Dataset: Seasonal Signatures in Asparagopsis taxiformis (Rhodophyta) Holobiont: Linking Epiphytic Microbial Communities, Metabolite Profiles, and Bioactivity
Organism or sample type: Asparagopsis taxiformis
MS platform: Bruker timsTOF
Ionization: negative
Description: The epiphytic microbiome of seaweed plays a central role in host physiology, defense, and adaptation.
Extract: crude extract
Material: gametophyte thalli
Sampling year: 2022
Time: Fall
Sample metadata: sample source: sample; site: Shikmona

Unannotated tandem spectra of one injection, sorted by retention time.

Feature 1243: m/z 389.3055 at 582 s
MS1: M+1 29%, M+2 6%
**S [40-100%]** 295.2661

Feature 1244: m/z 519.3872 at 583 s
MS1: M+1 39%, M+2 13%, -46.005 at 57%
**S [40-100%]** 473.3831
**M [10-40%]** 474.3853
**W [0-10%]** 329.2932, 475.3847

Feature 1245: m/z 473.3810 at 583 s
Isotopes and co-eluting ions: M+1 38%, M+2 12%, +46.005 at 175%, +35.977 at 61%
**S [40-100%]** 473.3829
**M [10-40%]** 219.0899

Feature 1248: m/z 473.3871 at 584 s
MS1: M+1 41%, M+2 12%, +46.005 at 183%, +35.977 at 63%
**S [40-100%]** 473.3851
**M [10-40%]** 219.0848

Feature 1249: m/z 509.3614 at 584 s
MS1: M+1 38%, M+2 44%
**S [40-100%]** 112.9882

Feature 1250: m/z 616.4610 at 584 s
**S [40-100%]** 363.1843, 531.3738, 601.4477, 616.4628
**M [10-40%]** 126.9056, 284.2696, 532.3731, 602.4467

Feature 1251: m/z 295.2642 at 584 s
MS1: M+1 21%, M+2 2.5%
**S [40-100%]** 295.2643

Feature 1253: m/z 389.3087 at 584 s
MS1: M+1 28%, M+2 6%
**S [40-100%]** 329.2842

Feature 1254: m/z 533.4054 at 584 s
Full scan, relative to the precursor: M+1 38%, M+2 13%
**S [40-100%]** 473.3851, 474.3877
**M [10-40%]** 126.9050
**W [0-10%]** 219.0912, 457.3550, 475.3623, 475.3921

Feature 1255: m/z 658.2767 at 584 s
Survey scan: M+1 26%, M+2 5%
**S [40-100%]** 284.2563, 595.2915

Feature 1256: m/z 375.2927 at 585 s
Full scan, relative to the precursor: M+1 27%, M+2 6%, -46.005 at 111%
**S [40-100%]** 329.2812

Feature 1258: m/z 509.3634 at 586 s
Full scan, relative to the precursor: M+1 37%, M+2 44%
**S [40-100%]** 509.2621

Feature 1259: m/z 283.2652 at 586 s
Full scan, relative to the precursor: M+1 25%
**S [40-100%]** 283.2649
**M [10-40%]** 239.0779

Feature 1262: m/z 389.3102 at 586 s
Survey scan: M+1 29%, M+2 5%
**S [40-100%]** 329.2855, 329.2929

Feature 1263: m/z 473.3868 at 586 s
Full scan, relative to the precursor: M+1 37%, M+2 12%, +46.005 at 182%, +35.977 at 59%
**S [40-100%]** 473.3858
**M [10-40%]** 220.0892, 388.2751

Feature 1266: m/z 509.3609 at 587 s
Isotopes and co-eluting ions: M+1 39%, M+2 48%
**S [40-100%]** 509.2587

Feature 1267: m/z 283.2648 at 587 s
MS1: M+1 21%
**S [40-100%]** 283.2650
**M [10-40%]** 221.0661

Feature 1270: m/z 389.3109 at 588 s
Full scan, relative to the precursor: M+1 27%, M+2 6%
**S [40-100%]** 329.2879, 330.2908, 369.1347

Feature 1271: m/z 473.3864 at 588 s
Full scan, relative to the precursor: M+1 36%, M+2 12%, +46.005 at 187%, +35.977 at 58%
**S [40-100%]** 473.3860
**M [10-40%]** 387.2761, 471.3797

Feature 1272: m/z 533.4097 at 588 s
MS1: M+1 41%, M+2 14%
**S [40-100%]** 473.3837, 474.3863
**W [0-10%]** 475.3808

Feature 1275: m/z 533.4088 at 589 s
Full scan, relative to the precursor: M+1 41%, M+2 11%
**S [40-100%]** 473.3842, 474.3887
**W [0-10%]** 475.3985

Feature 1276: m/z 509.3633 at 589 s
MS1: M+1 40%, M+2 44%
**S [40-100%]** 363.1831

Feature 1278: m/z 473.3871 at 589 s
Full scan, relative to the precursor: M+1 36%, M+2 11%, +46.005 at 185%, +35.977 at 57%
**S [40-100%]** 473.3836
**M [10-40%]** 219.0884, 387.2794

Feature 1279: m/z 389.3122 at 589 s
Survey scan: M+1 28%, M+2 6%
**S [40-100%]** 329.2858

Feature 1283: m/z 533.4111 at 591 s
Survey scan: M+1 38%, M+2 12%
**S [40-100%]** 473.3853
**M [10-40%]** 474.3885
**W [0-10%]** 126.9043, 475.3834

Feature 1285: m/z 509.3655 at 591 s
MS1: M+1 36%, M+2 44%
**S [40-100%]** 126.9053, 363.1821

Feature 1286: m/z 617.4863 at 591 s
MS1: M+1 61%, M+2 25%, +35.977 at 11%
**S [40-100%]** 363.1835, 531.3718, 532.3777, 601.4507, 602.4550, 617.4813
**M [10-40%]** 283.2664

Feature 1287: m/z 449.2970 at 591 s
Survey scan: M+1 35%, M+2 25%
**S [40-100%]** 363.1850, 433.2625
**M [10-40%]** 405.2888

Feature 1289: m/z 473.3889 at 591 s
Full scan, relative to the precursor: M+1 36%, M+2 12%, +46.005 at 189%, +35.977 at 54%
**S [40-100%]** 473.3869
**W [0-10%]** 220.0903

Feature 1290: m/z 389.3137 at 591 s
**S [40-100%]** 329.2924, 330.2873

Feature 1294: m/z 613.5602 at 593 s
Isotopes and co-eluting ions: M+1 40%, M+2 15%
**S [40-100%]** 283.2642
**M [10-40%]** 284.2689

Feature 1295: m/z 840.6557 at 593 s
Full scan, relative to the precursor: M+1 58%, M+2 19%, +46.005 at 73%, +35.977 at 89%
**S [40-100%]** 255.2334, 305.2491, 491.3192
**M [10-40%]** 126.9031, 235.0834, 256.2336, 306.2502, 492.3342, 779.5400, 779.5683, 840.6433

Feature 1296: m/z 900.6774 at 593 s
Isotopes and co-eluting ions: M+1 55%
**S [40-100%]** 840.6602, 841.6602
**W [0-10%]** 126.9051, 593.3901, 842.6252, 842.6630

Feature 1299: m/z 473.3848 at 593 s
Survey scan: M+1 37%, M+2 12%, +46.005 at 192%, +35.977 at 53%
**S [40-100%]** 473.3860
**M [10-40%]** 387.2757

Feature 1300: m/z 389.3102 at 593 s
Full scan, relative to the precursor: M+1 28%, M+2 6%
**S [40-100%]** 295.2666, 329.2867

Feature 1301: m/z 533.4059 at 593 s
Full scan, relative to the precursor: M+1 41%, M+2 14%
**S [40-100%]** 473.3849
**M [10-40%]** 474.3852
**W [0-10%]** 126.9043, 475.3834

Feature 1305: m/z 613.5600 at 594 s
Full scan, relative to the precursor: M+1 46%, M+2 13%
**S [40-100%]** 283.2646
**M [10-40%]** 284.2679

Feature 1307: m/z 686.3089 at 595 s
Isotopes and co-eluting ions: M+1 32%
**S [40-100%]** 220.1507, 312.2928, 516.2789, 641.5712, 642.5728

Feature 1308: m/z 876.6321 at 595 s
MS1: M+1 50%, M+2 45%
**S [40-100%]** 814.6414, 876.6322
**M [10-40%]** 113.0240, 161.0465, 815.6481, 816.6559, 840.6423

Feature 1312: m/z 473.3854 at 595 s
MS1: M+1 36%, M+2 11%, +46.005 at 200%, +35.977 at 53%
**S [40-100%]** 473.3854
**M [10-40%]** 219.0878

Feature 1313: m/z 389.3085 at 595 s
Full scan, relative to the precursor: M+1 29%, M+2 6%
**S [40-100%]** 329.2787, 329.2904

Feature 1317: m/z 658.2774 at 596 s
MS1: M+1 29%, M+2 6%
**S [40-100%]** 312.2865, 468.2513
**M [10-40%]** 300.9860

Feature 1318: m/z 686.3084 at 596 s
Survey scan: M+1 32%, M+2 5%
**S [40-100%]** 641.5748
**M [10-40%]** 126.9048, 283.2635, 305.0039, 312.2906, 536.3558, 642.5673

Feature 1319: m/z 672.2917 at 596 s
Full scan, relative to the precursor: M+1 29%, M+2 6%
**S [40-100%]** 284.2605
**M [10-40%]** 283.2826, 285.2661, 448.2413, 468.2562, 488.2581, 611.3288, 612.3264

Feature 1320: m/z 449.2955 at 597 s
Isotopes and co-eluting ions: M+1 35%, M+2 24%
**S [40-100%]** 363.1873, 433.2633
**M [10-40%]** 284.2690, 364.1844, 365.1809, 381.1883, 381.1989, 434.2625, 435.2663

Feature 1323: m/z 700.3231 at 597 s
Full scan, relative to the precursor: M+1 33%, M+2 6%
**S [40-100%]** 312.2921, 641.5762
**M [10-40%]** 313.2961, 496.2811, 516.2877, 642.5752
**W [0-10%]** 216.9919

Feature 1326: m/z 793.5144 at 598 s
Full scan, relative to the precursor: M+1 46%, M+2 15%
**S [40-100%]** 793.5148
**W [0-10%]** 255.2314

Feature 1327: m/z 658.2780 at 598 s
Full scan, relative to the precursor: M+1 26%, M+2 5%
**S [40-100%]** 284.2622, 312.2906
**M [10-40%]** 468.2502

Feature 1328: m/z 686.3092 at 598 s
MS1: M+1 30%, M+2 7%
**S [40-100%]** 641.5735
**M [10-40%]** 122.8806, 312.2952, 456.2540, 477.2702, 642.5719

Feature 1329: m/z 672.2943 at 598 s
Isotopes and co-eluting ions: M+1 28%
**S [40-100%]** 284.2605
**M [10-40%]** 116.9281, 282.2793, 285.2630, 448.2425, 611.3151
**W [0-10%]** 409.2327, 428.2424, 488.2678, 535.3511

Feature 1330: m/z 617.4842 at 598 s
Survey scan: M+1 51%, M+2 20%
**S [40-100%]** 284.2679, 363.1861, 531.3721, 532.3765, 601.4509
**M [10-40%]** 283.2621, 285.2669, 364.1835, 533.3760, 602.4529, 603.4501, 603.4543, 617.4760

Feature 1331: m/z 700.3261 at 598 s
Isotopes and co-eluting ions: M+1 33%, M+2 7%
**S [40-100%]** 312.2914, 641.5740
**M [10-40%]** 313.2928, 476.2753, 642.5764
**W [0-10%]** 320.9904, 456.2758, 496.2815, 616.2905, 642.5473

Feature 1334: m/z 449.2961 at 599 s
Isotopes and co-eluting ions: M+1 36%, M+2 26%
**S [40-100%]** 363.1842, 433.2639
**M [10-40%]** 364.1892, 365.1901, 434.2619
**W [0-10%]** 405.2869

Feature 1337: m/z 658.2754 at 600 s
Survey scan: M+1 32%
**S [40-100%]** 284.2614, 312.2903
**M [10-40%]** 596.4754, 610.5068

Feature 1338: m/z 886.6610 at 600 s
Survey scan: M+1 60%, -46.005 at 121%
**S [40-100%]** 840.6580, 841.6602
**M [10-40%]** 842.6644

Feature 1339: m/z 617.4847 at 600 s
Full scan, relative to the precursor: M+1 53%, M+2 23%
**S [40-100%]** 363.1869, 531.3687, 532.3765, 601.4534, 602.4521, 617.4862
**M [10-40%]** 283.2665, 284.2654, 284.2735, 285.2645, 364.1896, 602.6310, 603.4510

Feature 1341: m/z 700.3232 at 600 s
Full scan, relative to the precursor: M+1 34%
**S [40-100%]** 312.2902, 641.5738
**M [10-40%]** 126.9043, 284.9999, 313.2957, 476.2764, 496.2833, 516.2759, 642.5765
**W [0-10%]** 558.3035

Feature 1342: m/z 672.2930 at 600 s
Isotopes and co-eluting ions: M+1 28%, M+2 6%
**S [40-100%]** 284.2615
**M [10-40%]** 282.2774, 285.2621, 488.2575, 611.3356

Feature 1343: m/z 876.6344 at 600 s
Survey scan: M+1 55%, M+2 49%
**S [40-100%]** 876.6343
**M [10-40%]** 814.6424, 815.6495, 816.4481
**W [0-10%]** 119.0363, 816.6542, 840.6740

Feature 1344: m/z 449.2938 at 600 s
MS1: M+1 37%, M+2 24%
**S [40-100%]** 363.1847, 433.2636
**M [10-40%]** 364.1904, 434.2662

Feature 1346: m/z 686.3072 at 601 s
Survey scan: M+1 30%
**S [40-100%]** 312.2899, 641.5705
**M [10-40%]** 130.9457, 282.9896, 296.2613, 642.5731

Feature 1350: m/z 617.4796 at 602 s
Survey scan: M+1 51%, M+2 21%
**S [40-100%]** 363.1840, 531.3724, 532.3726, 601.4485, 603.4563, 617.4832
**M [10-40%]** 283.2560, 284.2673, 285.2695, 363.1666, 364.1896, 533.3790, 602.4503

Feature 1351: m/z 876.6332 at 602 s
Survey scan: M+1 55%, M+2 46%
**S [40-100%]** 876.6336
**M [10-40%]** 179.0536, 436.3799, 484.3055, 814.6406, 815.6440, 840.6536

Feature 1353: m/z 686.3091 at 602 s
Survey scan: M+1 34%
**S [40-100%]** 312.2947, 641.5757, 642.5800
**M [10-40%]** 298.2755, 313.2955

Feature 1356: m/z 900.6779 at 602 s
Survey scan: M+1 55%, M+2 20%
**S [40-100%]** 840.6570, 841.6603
**M [10-40%]** 842.6659

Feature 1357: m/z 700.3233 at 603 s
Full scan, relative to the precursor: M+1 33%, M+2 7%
**S [40-100%]** 312.2925, 641.5755, 642.5739
**M [10-40%]** 313.2925, 436.2520, 476.2741, 496.2852
**W [0-10%]** 456.2730

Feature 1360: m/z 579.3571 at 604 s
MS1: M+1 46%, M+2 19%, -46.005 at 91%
**S [40-100%]** 533.3500
**M [10-40%]** 214.8375

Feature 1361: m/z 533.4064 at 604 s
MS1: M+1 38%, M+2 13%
**S [40-100%]** 473.3849
**M [10-40%]** 474.3864
**W [0-10%]** 126.9048, 475.3899

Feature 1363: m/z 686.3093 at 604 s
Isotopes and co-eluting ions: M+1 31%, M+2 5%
**S [40-100%]** 296.2602, 641.5728
**M [10-40%]** 312.2851, 642.5745

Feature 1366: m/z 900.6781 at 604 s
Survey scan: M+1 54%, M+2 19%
**S [40-100%]** 840.6547, 841.6587
**M [10-40%]** 842.6665
**W [0-10%]** 179.0576

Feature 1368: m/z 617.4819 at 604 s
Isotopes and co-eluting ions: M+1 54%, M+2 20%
**S [40-100%]** 363.1852, 531.3737, 601.4471
**M [10-40%]** 283.2659, 364.1834, 365.1862, 532.3751, 602.4564, 603.4512, 617.4854

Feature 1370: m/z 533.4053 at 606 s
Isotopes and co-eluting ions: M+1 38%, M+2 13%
**S [40-100%]** 473.3854, 474.3874
**W [0-10%]** 475.3848

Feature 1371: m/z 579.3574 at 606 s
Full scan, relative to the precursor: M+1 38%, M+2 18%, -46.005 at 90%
**S [40-100%]** 337.3011, 533.3533, 534.3536

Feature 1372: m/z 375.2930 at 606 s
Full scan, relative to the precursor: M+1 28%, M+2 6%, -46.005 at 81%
**S [40-100%]** 299.0431
